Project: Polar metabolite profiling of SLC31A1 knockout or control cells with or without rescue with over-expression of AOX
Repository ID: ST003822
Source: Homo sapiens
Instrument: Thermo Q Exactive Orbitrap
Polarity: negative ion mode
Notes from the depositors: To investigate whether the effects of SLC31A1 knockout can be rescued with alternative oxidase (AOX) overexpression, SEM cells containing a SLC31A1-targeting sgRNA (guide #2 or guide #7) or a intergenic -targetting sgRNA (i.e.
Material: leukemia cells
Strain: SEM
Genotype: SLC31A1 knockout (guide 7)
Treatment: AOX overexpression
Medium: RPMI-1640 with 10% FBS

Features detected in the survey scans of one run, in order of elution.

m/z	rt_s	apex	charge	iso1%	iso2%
399.961	385	2.6e5	-	-	-
759.975	385	7.8e5	-	-	-
152.985	385	7.0e5	-	-	-
98.994	385	1.8e5	-	-	-
396.022	387	5.0e5	-	-	-
260.014	387	1.2e5	-	-	-
87.997	387	7.4e5	-	-	-
584.977	387	4.3e5	-	-	-
207.051	387	3.5e5	-	-	-
306.844	387	2.4e5	-	-	-
395.051	388	5.9e5	-	-	-
137.036	388	4.2e5	-	-	-
625.953	388	2.3e5	-	-	-
395.187	390	4.9e5	-	-	-
154.963	390	8.9e5	-	-	-
154.003	390	3.9e5	-	-	-
310.978	390	2.1e5	-	-	-
118.030	390	2.0e5	-	-	-
76.748	390	1.4e5	-	-	-
256.973	391	3.3e5	-	-	-
134.007	391	2.9e5	-	-	-
812.925	393	1.3e6	1	45	-
153.993	393	9.2e5	-	-	-
154.997	393	5.7e5	-	-	-
217.021	393	4.6e5	-	-	-
243.990	393	3.8e5	-	-	-
156.001	393	3.6e5	-	-	-
248.974	393	2.5e5	-	-	-
270.042	393	1.8e5	-	-	-
154.003	394	4.2e5	-	-	-
171.015	394	3.0e5	-	-	-
150.002	394	2.9e5	-	-	-
130.023	394	2.7e5	-	-	-
378.970	394	1.7e5	-	-	-
200.998	396	2.9e5	-	-	-
316.040	396	2.0e5	-	-	-
286.920	397	3.3e5	-	-	-
198.002	397	1.5e5	-	-	-
306.844	397	1.1e5	-	-	-
396.909	398	2.5e5	-	-	-
399.961	399	2.1e5	-	-	-
396.175	399	1.6e5	-	-	-
315.037	399	1.5e5	-	-	-
306.967	400	3.8e5	-	-	-
156.996	400	2.4e5	-	-	-
94.996	400	2.0e5	-	-	-
161.036	400	1.9e5	-	-	-
237.125	400	1.2e5	-	-	-
244.007	402	1.2e5	-	-	-
363.018	403	9.3e4	-	-	-
75.009	403	1.3e6	-	-	-
153.992	403	6.0e5	-	-	-
394.883	403	2.3e5	-	-	-
171.103	403	1.7e5	-	-	-
138.023	403	1.4e5	-	-	-
395.165	404	3.7e5	-	-	-
283.264	404	2.5e5	-	-	-
396.940	404	1.9e5	-	-	-
568.984	404	1.3e5	-	-	-
141.018	405	1.8e5	-	-	-
322.981	405	1.5e5	-	-	-
154.047	405	1.4e5	-	-	-
234.034	406	2.5e5	-	-	-
399.960	407	8.0e4	-	-	-
814.924	408	3.9e5	-	-	-
176.028	408	1.7e5	-	-	-
175.014	408	1.1e5	-	-	-
229.977	408	1.0e5	-	-	-
458.904	408	9.1e4	-	-	-
355.053	409	6.5e5	-	-	-
365.034	409	5.0e5	-	-	-
256.047	409	4.8e5	-	-	-
201.026	409	3.6e5	-	-	-
760.970	409	3.6e5	1	67	-
166.015	409	2.6e5	-	-	-
337.042	409	2.0e5	-	-	-
335.043	409	1.7e5	-	-	-
156.996	409	1.2e5	-	-	-
261.043	409	1.2e5	-	-	-
242.177	409	9.3e4	-	-	-
291.053	411	8.2e5	-	-	-
153.992	411	4.2e5	-	-	-
394.755	411	3.8e5	-	-	-
258.062	411	3.3e5	-	-	-
291.036	411	2.7e5	-	-	-
669.048	411	2.1e5	1	38	-
91.029	411	1.9e5	-	-	-
382.965	411	1.8e5	-	-	-
88.041	411	1.7e5	-	-	-
112.999	411	1.6e5	-	-	-
164.028	411	1.4e5	-	-	-
537.009	411	1.3e5	-	-	-
254.015	411	1.3e5	-	-	-
244.007	411	1.1e5	-	-	-
657.038	411	1.1e5	-	-	-
667.031	411	7.4e4	-	-	-
333.047	412	1.1e6	-	-	-
247.063	412	1.0e6	-	-	-
247.027	412	3.9e5	-	-	-
246.067	412	2.6e5	-	-	-
